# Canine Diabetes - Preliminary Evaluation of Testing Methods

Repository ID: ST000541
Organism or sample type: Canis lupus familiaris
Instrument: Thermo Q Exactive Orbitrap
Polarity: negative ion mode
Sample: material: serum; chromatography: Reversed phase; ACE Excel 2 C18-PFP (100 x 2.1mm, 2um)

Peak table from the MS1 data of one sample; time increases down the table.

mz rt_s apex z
192.9286 964 7.9e5 -
101.9335 972 1.4e6 1
135.9709 972 1.1e6 -
145.9233 972 1.0e6 1
116.9285 973 5.9e7 -
100.9333 973 1.0e7 -
144.9234 973 9.6e6 -
117.9285 973 6.7e6 1
279.2326 973 5.1e6 1
379.1579 973 4.7e6 1
114.9342 973 3.1e6 -
115.9208 973 1.4e6 -
118.9267 973 1.3e6 1
160.9353 973 1.1e6 -
107.0361 973 5.8e5 -
142.9290 973 5.0e5 -
118.9236 974 5.5e5 -
605.4054 977 6.7e5 1
106.0409 990 3.5e6 1
830.5910 1000 7.2e5 -
134.8654 1012 1.5e6 -
136.8628 1012 5.9e5 -
146.9230 1015 9.0e5 -
192.9286 1016 7.9e5 -
802.5606 1019 2.0e6 -
100.9606 1019 5.2e5 -
118.0047 1022 9.9e5 1
135.0312 1022 9.4e5 1
124.0153 1022 8.9e5 1
129.0333 1022 7.9e5 -
123.0313 1022 7.5e5 -
174.0421 1022 6.9e5 -
114.0100 1022 6.8e5 1
128.0255 1022 6.3e5 -
128.0130 1022 6.1e5 1
140.0255 1022 5.7e5 -
83.0246 1022 2.4e7 1
131.0363 1022 2.3e7 1
106.0409 1022 1.5e7 1
92.0250 1022 1.0e7 1
116.0254 1022 8.3e6 1
117.0207 1022 6.9e6 1
122.0360 1022 5.7e6 1
110.0359 1022 5.2e6 1
145.0519 1022 4.1e6 1
133.0519 1022 4.0e6 1
107.0361 1022 4.0e6 1
89.0141 1022 2.2e6 -
108.0202 1022 2.2e6 1
141.0207 1022 2.2e6 1
170.0472 1022 2.1e6 -
172.0629 1022 2.0e6 -
158.0472 1022 2.0e6 -
130.0410 1022 2.0e6 -
147.0312 1022 2.0e6 1
157.0518 1022 1.9e6 -
134.0360 1022 1.6e6 1
120.0566 1022 1.5e6 1
156.0316 1022 1.4e6 1
99.0197 1022 1.4e6 1
149.0468 1022 1.4e6 1
119.0364 1022 1.2e6 1
155.0363 1022 1.2e6 -
161.0468 1022 1.1e6 -
132.0204 1022 1.1e6 1
132.0566 1022 1.0e6 -
95.0247 1022 9.7e5 -
142.0159 1022 9.3e5 -
159.0676 1022 9.0e5 1
107.0249 1022 8.9e5 -
184.0628 1022 8.7e5 -
146.0473 1022 8.0e5 1
147.0676 1022 7.7e5 1
134.0598 1022 7.5e5 1
107.0124 1022 7.4e5 -
108.0565 1022 7.3e5 1
136.0516 1022 7.1e5 1
124.0516 1022 7.1e5 1
102.0096 1022 7.0e5 -
197.0580 1022 6.8e5 -
133.0156 1022 6.7e5 -
124.0278 1022 6.4e5 -
182.0472 1022 6.1e5 -
159.0312 1022 6.0e5 1
144.0317 1022 5.9e5 -
142.0410 1022 5.7e5 -
132.0322 1022 5.6e5 -
79.0296 1022 5.5e5 -
150.0308 1022 5.4e5 -
158.0600 1022 5.0e5 -
160.0630 1022 5.0e5 -
90.0094 1023 8.5e6 1
118.0411 1023 4.6e6 1
105.0331 1023 3.6e6 -
130.0285 1023 3.2e6 -
144.0441 1023 2.9e6 -
119.0488 1023 2.7e6 1
143.0363 1023 2.5e6 -
104.0252 1023 2.1e6 -
103.0174 1023 1.8e6 1
121.0281 1023 1.6e6 -
93.0091 1023 1.4e6 -
91.0298 1023 1.3e6 -
82.0168 1023 9.5e5 -
132.0441 1023 8.3e5 -
80.0011 1023 7.3e5 -
120.0204 1024 5.3e6 1
97.0040 1024 7.2e5 1
111.0199 1025 5.3e5 1
